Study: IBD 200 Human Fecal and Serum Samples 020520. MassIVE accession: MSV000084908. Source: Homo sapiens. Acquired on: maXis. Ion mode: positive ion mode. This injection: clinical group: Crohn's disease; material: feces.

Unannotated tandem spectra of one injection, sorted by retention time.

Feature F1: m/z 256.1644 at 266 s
strong (>30%): 152.060 165.068 167.083
medium (5-30%): 91.051 153.060 166.076 168.086
weak (<5%): 105.068 128.064

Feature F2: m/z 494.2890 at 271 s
strong (>30%): 396.325 414.332 415.337
medium (5-30%): 180.100 397.331 416.338 494.289
weak (<5%): 272.929

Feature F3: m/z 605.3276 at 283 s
strong (>30%): 180.100 303.169
medium (5-30%): 87.042 166.088 301.153 304.172 317.151 357.177 358.181 605.333

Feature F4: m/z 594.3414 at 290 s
strong (>30%): 124.079 133.083 466.230 467.232 591.311
medium (5-30%): 89.058 177.110 188.101 465.218 592.314

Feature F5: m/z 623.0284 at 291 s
strong (>30%): 477.986 540.006 558.016 623.031
medium (5-30%): 133.082 393.968 413.973 415.974 455.986 475.992

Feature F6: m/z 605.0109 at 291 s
strong (>30%): 89.058 102.065 124.079 133.083 177.109 480.211 481.216 587.287
medium (5-30%): 166.087 303.168

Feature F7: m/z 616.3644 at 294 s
strong (>30%): 89.059 102.066 124.078 133.083 146.092 177.108
medium (5-30%): 73.027 80.054 166.085 168.103

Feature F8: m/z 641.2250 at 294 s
strong (>30%): 89.059 124.076 133.083 177.109
medium (5-30%): 102.067 144.074 146.094 155.097 166.087 210.114

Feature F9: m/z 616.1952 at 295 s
strong (>30%): 89.058 115.071 133.085 349.962 393.974 449.764 477.984 540.002 558.036

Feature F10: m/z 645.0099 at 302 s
strong (>30%): 166.078 177.111 459.282 522.258 601.373 627.224 645.008

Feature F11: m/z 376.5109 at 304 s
strong (>30%): 344.256 361.282
medium (5-30%): 72.080 81.070 163.075 175.072 245.185 273.187 290.210 362.285

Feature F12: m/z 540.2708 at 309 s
strong (>30%): 162.110
medium (5-30%): 163.114 481.195
weak (<5%): 103.037 236.169 307.109 337.161 379.171 479.204 483.195

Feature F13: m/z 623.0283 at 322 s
strong (>30%): 540.005 623.030
medium (5-30%): 393.969 413.976 415.972 455.987 475.991 477.989 541.006 558.017

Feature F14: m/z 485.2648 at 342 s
strong (>30%): 162.109
medium (5-30%): 103.037 163.113 324.161 426.194
weak (<5%): 164.116 325.163 342.164 428.180

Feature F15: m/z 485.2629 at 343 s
strong (>30%): 162.110
medium (5-30%): 163.112 324.158 426.197
weak (<5%): 103.037 250.934 342.168 427.207 427.314 428.191

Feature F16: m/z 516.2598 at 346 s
strong (>30%): 447.241 465.250 466.254
medium (5-30%): 429.233 430.245 448.240 449.246
weak (<5%): 413.250 467.260 483.264

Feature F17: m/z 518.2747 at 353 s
strong (>30%): 413.234 431.244 449.254 467.267
medium (5-30%): 395.225 414.239 432.249 450.258 465.245 468.266

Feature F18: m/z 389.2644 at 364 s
strong (>30%): 105.067 145.099 147.114 213.161 325.250
medium (5-30%): 133.098 159.114 197.130 199.144 307.240

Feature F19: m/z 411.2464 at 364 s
strong (>30%): 411.248
weak (<5%): 107.083 119.083 133.100 136.917 162.127 316.852

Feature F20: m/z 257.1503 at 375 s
strong (>30%): 91.053 93.067 107.084 109.098 119.084 144.059 170.075 177.083 216.123 225.129

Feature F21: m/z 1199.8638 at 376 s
strong (>30%): 415.281 807.575 808.579
medium (5-30%): 416.284 433.290 809.580
weak (<5%): 417.287 434.295 608.416 810.590

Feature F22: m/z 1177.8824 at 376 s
strong (>30%): 357.277 375.287 785.594 786.597
medium (5-30%): 358.281 376.291 393.297 767.581 787.597
weak (<5%): 768.590

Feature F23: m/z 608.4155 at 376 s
strong (>30%): 357.277
medium (5-30%): 358.281 403.268 412.270 412.771 421.279 449.258 608.420
weak (<5%): 339.266 467.267

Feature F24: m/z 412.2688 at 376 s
strong (>30%): 357.276 358.280
medium (5-30%): 135.114 215.178 221.152 235.168 321.256 339.268
weak (<5%): 147.114 359.278

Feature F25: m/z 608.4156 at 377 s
strong (>30%): 357.276
medium (5-30%): 358.280 412.273 421.279 421.777 431.240 449.253
weak (<5%): 133.099 261.184 339.267

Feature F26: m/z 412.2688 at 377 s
strong (>30%): 357.276
medium (5-30%): 109.098 147.113 161.131 215.180 247.171 339.268 358.277 395.229 397.306

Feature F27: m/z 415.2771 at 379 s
strong (>30%): 413.265 415.279
medium (5-30%): 95.084 119.082 133.098 135.114 145.097 159.114 355.262 397.311

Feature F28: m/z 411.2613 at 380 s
strong (>30%): 355.263 357.276
medium (5-30%): 135.114 149.129 199.144 221.149 337.250 356.264 358.280 373.273

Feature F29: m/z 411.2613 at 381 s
strong (>30%): 161.127 213.160 215.176 225.158 355.266 357.282 358.280 373.281 395.214 397.310

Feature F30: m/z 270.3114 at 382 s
strong (>30%): 186.219 270.311
medium (5-30%): 160.920 187.220
weak (<5%): 84.958

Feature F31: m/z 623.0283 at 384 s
strong (>30%): 540.005 623.034
medium (5-30%): 393.970 413.981 415.971 455.987 475.992 477.987 541.009 558.016

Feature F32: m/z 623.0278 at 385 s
strong (>30%): 477.989 540.005 623.032
medium (5-30%): 331.953 393.966 415.968 455.985 475.994 541.012 558.013

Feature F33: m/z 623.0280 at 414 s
strong (>30%): 477.989 540.006 558.018 623.032
medium (5-30%): 331.949 393.968 415.970 455.983 475.994 541.004

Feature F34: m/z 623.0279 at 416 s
strong (>30%): 540.004 558.016 623.033
medium (5-30%): 331.956 393.969 415.969 455.985 475.993 477.987 541.013

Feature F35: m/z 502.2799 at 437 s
strong (>30%): 415.252 433.263 451.270 452.276
medium (5-30%): 397.237 398.241 416.249 434.265
weak (<5%): 417.254 453.271

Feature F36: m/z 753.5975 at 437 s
strong (>30%): 359.293
medium (5-30%): 149.130 163.144 195.136 263.198 323.271 341.282 342.283 360.296
weak (<5%): 249.182

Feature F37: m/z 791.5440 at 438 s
strong (>30%): 415.249 433.261 451.272 791.551
medium (5-30%): 359.290 416.248 434.265 452.276
weak (<5%): 453.276 455.267

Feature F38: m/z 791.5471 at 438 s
strong (>30%): 433.263 451.272 791.549
medium (5-30%): 359.292 415.251 434.262 452.274
weak (<5%): 416.255 453.276 755.530

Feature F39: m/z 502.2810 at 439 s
strong (>30%): 415.252 433.260 451.272 452.275
medium (5-30%): 397.241 416.254 434.263 435.264 453.279
weak (<5%): 398.243

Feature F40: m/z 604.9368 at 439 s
strong (>30%): 359.292 360.293
medium (5-30%): 83.082 149.130 163.145 235.166 357.277 415.253 433.264 451.270

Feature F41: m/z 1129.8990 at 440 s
strong (>30%): 359.292
medium (5-30%): 323.272 341.284 360.297 735.592 753.604
weak (<5%): 237.180 263.194 361.299 700.589

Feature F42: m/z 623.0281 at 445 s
strong (>30%): 477.986 540.004 558.015 623.033
medium (5-30%): 393.968 413.975 415.970 455.988 475.994 541.013

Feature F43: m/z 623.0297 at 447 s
strong (>30%): 540.003 623.032
medium (5-30%): 393.967 413.974 415.974 455.985 475.990 477.988 541.005 558.019

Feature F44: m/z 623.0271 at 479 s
strong (>30%): 477.989 540.007 623.032
medium (5-30%): 351.955 393.968 415.970 455.989 475.996 541.008 558.016

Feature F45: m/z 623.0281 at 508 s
strong (>30%): 477.989 540.006 623.033
medium (5-30%): 331.948 393.966 413.974 455.981 475.988 541.014 558.016

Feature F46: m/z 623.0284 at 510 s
strong (>30%): 477.987 540.005 623.032
medium (5-30%): 393.968 413.975 415.972 455.987 475.992 541.011 558.019

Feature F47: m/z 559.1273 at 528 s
strong (>30%): 559.129
weak (<5%): 171.024 184.881 357.066

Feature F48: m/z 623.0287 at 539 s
strong (>30%): 540.007 623.032
medium (5-30%): 331.949 393.966 415.965 455.986 475.990 477.989 541.009 558.015

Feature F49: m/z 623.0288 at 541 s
strong (>30%): 477.989 540.006 623.032
medium (5-30%): 393.970 413.974 415.972 455.985 475.995 541.005 558.016

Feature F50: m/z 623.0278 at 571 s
strong (>30%): 477.988 540.005 623.031
medium (5-30%): 331.952 393.971 415.968 455.983 475.993 541.007 558.019

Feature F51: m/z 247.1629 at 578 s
strong (>30%): 124.084
medium (5-30%): 83.060 107.057 125.086 148.083
weak (<5%): 66.032 116.971 189.112

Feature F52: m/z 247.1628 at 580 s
strong (>30%): 124.085
medium (5-30%): 66.033 83.059 107.060 125.087 148.083
weak (<5%): 74.938 76.931 80.945

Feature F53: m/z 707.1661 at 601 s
strong (>30%): 707.171
medium (5-30%): 355.071
weak (<5%): 80.945 140.064 225.034 283.043 300.058 356.063 357.070 371.152

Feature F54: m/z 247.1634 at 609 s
strong (>30%): 124.085
medium (5-30%): 76.932 107.057 125.087 148.084
weak (<5%): 66.033 83.058 163.094 165.116 230.889

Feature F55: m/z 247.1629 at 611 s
strong (>30%): 124.085
medium (5-30%): 107.059 125.085 148.085 165.111
weak (<5%): 83.059 105.066 189.109

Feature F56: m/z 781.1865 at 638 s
strong (>30%): 781.189
medium (5-30%): 299.067 355.066 356.073 373.098
weak (<5%): 225.046 358.068 371.088 429.081 431.077

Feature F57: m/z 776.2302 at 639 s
strong (>30%): 223.059 299.059 355.070 356.069 359.026 371.098 429.089
medium (5-30%): 281.049 297.086 373.100

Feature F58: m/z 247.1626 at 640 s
strong (>30%): 124.085
medium (5-30%): 66.033 83.060 107.058 125.088 148.084
weak (<5%): 80.947 91.052 145.962 165.111

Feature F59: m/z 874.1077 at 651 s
strong (>30%): 874.103
medium (5-30%): 80.946 107.965 190.898 226.950 342.772 369.194 410.852 559.519 871.426

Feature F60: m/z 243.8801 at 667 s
strong (>30%): 124.084
medium (5-30%): 107.057 133.972 148.083 165.110
weak (<5%): 115.963 135.970 143.966 230.876

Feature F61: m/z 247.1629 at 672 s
strong (>30%): 124.085
medium (5-30%): 66.032 107.059 148.085
weak (<5%): 83.058 125.088 165.110

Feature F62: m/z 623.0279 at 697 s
strong (>30%): 540.007 558.016 623.034
medium (5-30%): 226.947 331.948 351.954 413.976 415.978 475.997 477.988

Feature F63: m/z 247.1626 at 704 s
strong (>30%): 124.085
medium (5-30%): 83.059 107.059 125.089 148.085 165.111
weak (<5%): 66.032 149.087

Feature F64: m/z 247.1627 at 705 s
strong (>30%): 124.084
medium (5-30%): 83.059 107.059 125.088 148.084 165.110
weak (<5%): 66.032 80.048 80.947

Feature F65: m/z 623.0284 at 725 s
strong (>30%): 226.949 540.008 623.032
medium (5-30%): 90.974 158.960 179.066 216.919 475.983 477.995 558.016

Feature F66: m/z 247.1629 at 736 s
strong (>30%): 124.085
medium (5-30%): 83.058 107.059 125.088 148.083 165.111
weak (<5%): 66.034

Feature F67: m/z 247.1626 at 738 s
strong (>30%): 124.084 148.084
medium (5-30%): 83.059 107.059 125.087 165.111
weak (<5%): 66.032

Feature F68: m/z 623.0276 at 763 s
strong (>30%): 216.921 226.948 540.006 623.030
medium (5-30%): 158.961 200.949 333.978 457.984 477.992 558.008

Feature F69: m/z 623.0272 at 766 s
strong (>30%): 477.987 540.008 623.031
medium (5-30%): 191.068 216.920 226.949 415.973 475.990 541.001 558.017

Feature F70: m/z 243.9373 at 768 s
strong (>30%): 124.085 148.085
medium (5-30%): 66.034 83.059 133.972 135.967 165.111
weak (<5%): 107.059 189.112 228.893

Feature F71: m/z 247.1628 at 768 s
strong (>30%): 124.084
medium (5-30%): 66.033 83.060 107.058 125.085 148.084 165.110
weak (<5%): 149.085

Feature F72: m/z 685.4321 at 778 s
strong (>30%): 685.438
medium (5-30%): 200.952 216.921 226.947
weak (<5%): 133.983 158.963 206.887 218.914 344.864

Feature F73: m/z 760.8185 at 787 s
strong (>30%): 216.921 226.950 352.894
medium (5-30%): 158.962 200.949 218.917 354.892 362.922 420.883 422.888

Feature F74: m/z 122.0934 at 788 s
strong (>30%): 77.037 79.053 106.063 107.071 120.078 122.094
medium (5-30%): 80.049 92.048 95.047 105.043

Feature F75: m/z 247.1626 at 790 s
strong (>30%): 124.085
medium (5-30%): 83.059 107.058 125.088 148.084
weak (<5%): 66.032 165.111

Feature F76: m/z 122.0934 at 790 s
strong (>30%): 77.037 79.053 106.063 107.070 120.078 122.093
medium (5-30%): 80.048 92.047 95.047 105.042

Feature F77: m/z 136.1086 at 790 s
strong (>30%): 106.062 120.079 121.086
medium (5-30%): 77.037 79.052 92.046 105.041 122.089 134.093 136.108

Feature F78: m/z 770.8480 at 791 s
strong (>30%): 226.948 362.924
medium (5-30%): 158.961 294.932 430.911
weak (<5%): 90.975 216.920 227.955 228.953 498.892

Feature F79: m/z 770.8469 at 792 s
strong (>30%): 226.949
medium (5-30%): 158.962 362.923 430.912
weak (<5%): 200.949 228.953 294.938 336.937 498.912 566.892

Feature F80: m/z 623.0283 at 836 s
strong (>30%): 477.988 540.005 623.032
medium (5-30%): 393.971 413.973 415.970 455.985 475.991 541.007 558.016
